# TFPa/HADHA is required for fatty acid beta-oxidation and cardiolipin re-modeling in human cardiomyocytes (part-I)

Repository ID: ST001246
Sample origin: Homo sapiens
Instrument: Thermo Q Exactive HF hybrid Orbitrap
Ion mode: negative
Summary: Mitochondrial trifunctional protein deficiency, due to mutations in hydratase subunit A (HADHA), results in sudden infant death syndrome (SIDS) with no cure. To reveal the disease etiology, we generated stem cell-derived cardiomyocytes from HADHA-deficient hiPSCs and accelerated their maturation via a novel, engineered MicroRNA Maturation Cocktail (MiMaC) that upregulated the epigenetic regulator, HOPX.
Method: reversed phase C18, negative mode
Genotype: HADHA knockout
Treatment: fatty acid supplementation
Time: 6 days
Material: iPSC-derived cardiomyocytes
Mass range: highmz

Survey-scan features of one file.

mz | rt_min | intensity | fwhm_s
1421.9465 | 9.37 | 2.7e4 | 6
1414.0167 | 9.37 | 2.7e4 | 7
1441.9404 | 9.37 | 2.6e4 | 4
1404.2009 | 9.37 | 2.4e4 | 6
1549.9578 | 9.37 | 2.2e4 | 5
1541.8944 | 9.37 | 2.2e4 | 3
1505.9313 | 9.37 | 2.1e4 | 6
1611.9706 | 9.37 | 1.8e4 | 2
1490.9770 | 9.37 | 1.7e4 | 5
1589.9922 | 9.38 | 4.9e4 | 6
1489.9698 | 9.38 | 3.3e4 | 5
1567.9291 | 9.38 | 3.0e4 | 5
1495.9711 | 9.38 | 2.6e4 | 6
1523.0720 | 9.38 | 2.6e4 | 8
1591.9886 | 9.38 | 2.6e4 | 3
1422.9499 | 9.38 | 2.1e4 | 6
1403.7933 | 9.38 | 1.9e4 | 6
1507.9749 | 9.39 | 1.4e5 | 5
1576.9756 | 9.39 | 3.0e4 | 6
1442.9444 | 9.39 | 2.0e4 | 4
1523.9602 | 9.39 | 1.9e4 | 4
1440.0351 | 9.39 | 1.8e4 | 8
1529.9545 | 9.39 | 3.0e4 | 5
1510.9572 | 9.39 | 1.3e5 | 6
1494.9678 | 9.39 | 4.4e4 | 6
1584.9782 | 9.39 | 2.9e4 | 6
1467.9490 | 9.39 | 2.1e4 | 7
1532.9555 | 9.39 | 2.0e4 | 7
1594.9324 | 9.39 | 1.8e4 | 2
1513.9613 | 9.40 | 2.9e4 | 6
1611.9821 | 9.40 | 1.8e4 | 5
1571.9334 | 9.41 | 2.0e4 | 3
1609.9846 | 9.42 | 1.7e4 | 6
1509.9630 | 9.43 | 9.6e4 | 7
1533.9992 | 9.43 | 8.5e4 | 5
1537.9730 | 9.43 | 7.4e4 | 7
1473.9761 | 9.43 | 5.3e4 | 7
1519.9827 | 9.43 | 3.1e4 | 6
1514.9855 | 9.43 | 3.1e4 | 6
1616.0048 | 9.43 | 3.1e4 | 5
1592.9617 | 9.43 | 2.9e4 | 6
1591.9786 | 9.43 | 2.7e4 | 1
1524.0746 | 9.43 | 2.5e4 | 9
1528.9971 | 9.43 | 2.4e4 | 4
1601.9873 | 9.43 | 2.3e4 | 6
1602.9858 | 9.43 | 1.8e4 | 3
1642.0069 | 9.43 | 1.8e4 | 4
1535.9760 | 9.43 | 7.5e4 | 7
1617.9812 | 9.43 | 2.1e4 | 5
1596.9342 | 9.43 | 1.9e4 | 7
1555.9846 | 9.44 | 2.4e4 | 6
1536.9731 | 9.44 | 1.0e5 | 6
1528.0073 | 9.44 | 2.6e4 | 2
1521.9859 | 9.44 | 1.7e4 | 6
1560.0179 | 9.45 | 6.0e4 | 7
1499.9919 | 9.45 | 3.4e4 | 7
1298.9002 | 9.45 | 2.8e4 | 5
1594.9362 | 9.45 | 2.5e4 | 7
1643.0322 | 9.45 | 2.2e4 | 4
1541.0054 | 9.45 | 2.2e4 | 6
1554.0071 | 9.45 | 2.2e4 | 6
1546.9988 | 9.45 | 1.9e4 | 6
1610.9936 | 9.45 | 1.8e4 | 5
1621.9523 | 9.45 | 1.8e4 | 8
1485.0537 | 9.47 | 6.0e4 | 6
1500.9963 | 9.47 | 2.7e4 | 7
1545.9920 | 9.47 | 2.0e4 | 7
1587.0406 | 9.48 | 1.7e4 | 3
1586.0317 | 9.49 | 1.8e4 | 5
1508.0624 | 9.50 | 7.0e4 | 8
1530.0459 | 9.50 | 2.3e4 | 8
1531.0500 | 9.52 | 2.2e4 | 7
1418.0147 | 9.55 | 2.3e4 | 5
1379.9954 | 9.71 | 4.1e4 | 7
1409.0242 | 9.71 | 2.2e4 | 5
1408.0209 | 9.73 | 6.5e4 | 5
1454.0114 | 9.73 | 1.1e5 | 6
1427.9962 | 9.73 | 6.2e4 | 6
1506.0410 | 9.79 | 2.3e4 | 10
1480.0286 | 9.79 | 9.0e4 | 8
1484.0583 | 9.82 | 5.9e4 | 10
1212.0206 | 9.99 | 1.7e4 | 4
1409.0317 | 10.05 | 2.1e4 | 6
1461.0644 | 10.06 | 4.7e4 | 6
1408.0278 | 10.07 | 2.4e4 | 5
1434.0441 | 10.07 | 2.9e4 | 5
1482.0438 | 10.07 | 2.2e4 | 6
1460.0606 | 10.07 | 5.3e4 | 6
1462.0677 | 10.07 | 2.4e4 | 6
1212.0209 | 10.21 | 2.5e4 | 4
1238.0360 | 10.22 | 2.6e4 | 6
1239.0391 | 10.23 | 2.8e4 | 5
1214.0363 | 10.39 | 6.3e4 | 4
1240.0507 | 10.53 | 2.1e4 | 5
1240.0509 | 10.65 | 2.4e4 | 3
1675.2206 | 10.67 | 1.8e4 | 6
1216.0520 | 10.76 | 8.5e4 | 3
1242.0660 | 10.76 | 1.9e4 | 4
1770.2988 | 10.76 | 1.8e4 | 5
1796.3150 | 10.85 | 2.5e4 | 5
1243.0706 | 10.85 | 1.8e4 | 4
1773.3194 | 10.89 | 1.7e4 | 7
1554.2269 | 10.91 | 2.4e4 | 5
1555.2310 | 10.92 | 2.8e4 | 4
1219.0704 | 11.09 | 4.9e4 | 4
1218.0673 | 11.10 | 5.5e4 | 4
1373.1414 | 11.41 | 2.5e4 | 22
1294.9523 | 11.41 | 2.3e4 | 34
1336.9995 | 11.41 | 1.9e4 | 47
1372.1406 | 11.42 | 4.8e4 | 34
1295.9547 | 11.43 | 2.4e4 | 47
1250.9381 | 11.43 | 2.0e4 | 32
1207.8918 | 11.45 | 2.0e4 | 12
1225.9172 | 11.46 | 2.4e4 | 49
1337.9993 | 11.46 | 2.0e4 | 44
1222.9137 | 11.47 | 7.5e4 | 48
1248.9356 | 11.51 | 4.1e4 | 34
1468.1655 | 11.85 | 1.9e4 | 3
1300.0043 | 11.92 | 2.5e4 | 2
1446.1768 | 11.97 | 4.5e4 | 3
1470.1811 | 11.97 | 7.8e4 | 2
1496.2040 | 11.97 | 3.6e4 | 2
1457.2899 | 11.97 | 2.3e4 | 4
1456.2861 | 11.98 | 2.2e4 | 4
1221.9825 | 11.98 | 3.3e4 | 2
1523.1964 | 11.99 | 1.8e4 | 4
1225.9195 | 12.02 | 7.3e4 | 12
1261.8930 | 12.02 | 2.4e4 | 10
1258.8920 | 12.03 | 3.7e4 | 9
1260.8917 | 12.03 | 3.4e4 | 11
1282.8773 | 12.05 | 4.0e4 | 15
1212.0642 | 12.05 | 2.0e4 | 2
1297.9844 | 12.05 | 4.9e4 | 1
1236.1053 | 12.05 | 5.3e4 | 2
1222.0897 | 12.05 | 2.2e4 | 2
1498.2189 | 12.05 | 1.8e4 | 2
1372.9470 | 12.06 | 2.1e4 | 16
1472.2012 | 12.06 | 1.9e4 | 2
1373.9547 | 12.08 | 1.8e4 | 17
1503.6301 | 12.08 | 1.7e4 | 14
1258.1284 | 12.10 | 4.5e4 | 2
1309.8997 | 12.11 | 2.1e4 | 15
1337.9982 | 12.11 | 1.4e5 | 15
1294.9517 | 12.11 | 1.4e5 | 15
1251.9492 | 12.11 | 7.5e4 | 15
1545.6776 | 12.11 | 5.2e4 | 6
1318.0129 | 12.11 | 5.1e4 | 18
1379.9985 | 12.11 | 4.8e4 | 21
1252.9051 | 12.11 | 3.4e4 | 16
1560.6962 | 12.11 | 3.1e4 | 9
1284.0801 | 12.11 | 3.0e4 | 6
1466.0580 | 12.11 | 3.0e4 | 14
1307.9001 | 12.11 | 2.9e4 | 15
1537.1801 | 12.11 | 2.5e4 | 16
1310.9214 | 12.11 | 2.5e4 | 5
1267.9250 | 12.11 | 2.2e4 | 12
1516.6429 | 12.11 | 2.2e4 | 10
1530.2298 | 12.11 | 1.9e4 | 8
1304.0625 | 12.11 | 1.8e4 | 5
1371.9475 | 12.11 | 1.8e4 | 15
1546.1965 | 12.11 | 1.8e4 | 2
1502.6276 | 12.11 | 1.8e4 | 12
1479.9884 | 12.11 | 2.5e4 | 71
1312.9383 | 12.11 | 2.5e4 | 8
1210.2450 | 12.13 | 2.2e4 | 6
1341.0084 | 12.13 | 2.0e4 | 6
1254.2758 | 12.13 | 1.9e4 | 1
1207.8908 | 12.14 | 1.3e5 | 12
1558.6896 | 12.14 | 4.5e4 | 11
1209.9061 | 12.14 | 4.4e4 | 12
1544.6742 | 12.14 | 3.9e4 | 10
1302.0585 | 12.14 | 3.5e4 | 17
1265.9213 | 12.14 | 3.1e4 | 8
1351.9927 | 12.14 | 2.2e4 | 14
1352.1280 | 12.14 | 2.0e4 | 5
1354.9937 | 12.14 | 1.9e4 | 9
1396.9627 | 12.14 | 1.8e4 | 2
1308.1519 | 12.14 | 4.4e4 | 2
1398.0350 | 12.15 | 2.1e4 | 3
1321.9692 | 12.15 | 2.9e4 | 16
1298.0976 | 12.15 | 2.1e4 | 7
1208.8921 | 12.15 | 7.9e4 | 12
1339.9986 | 12.15 | 4.9e4 | 14
1266.9244 | 12.15 | 2.7e4 | 11
1545.1942 | 12.15 | 2.5e4 | 1
1547.2104 | 12.15 | 2.2e4 | 5
1229.0229 | 12.15 | 1.9e4 | 11
1245.8683 | 12.17 | 1.8e4 | 6
1252.9699 | 12.17 | 3.0e4 | 11
1438.1206 | 12.17 | 2.5e4 | 15
1397.9622 | 12.17 | 2.2e4 | 5
1413.1006 | 12.17 | 2.2e4 | 4
1530.6583 | 12.17 | 1.8e4 | 9
1559.6930 | 12.17 | 5.2e4 | 11
1308.9008 | 12.17 | 3.1e4 | 12
1210.9216 | 12.17 | 2.4e4 | 12
1286.9154 | 12.17 | 5.1e4 | 16
1241.8692 | 12.17 | 4.6e4 | 8
1311.9375 | 12.17 | 2.9e4 | 11
1547.2280 | 12.17 | 2.4e4 | 1
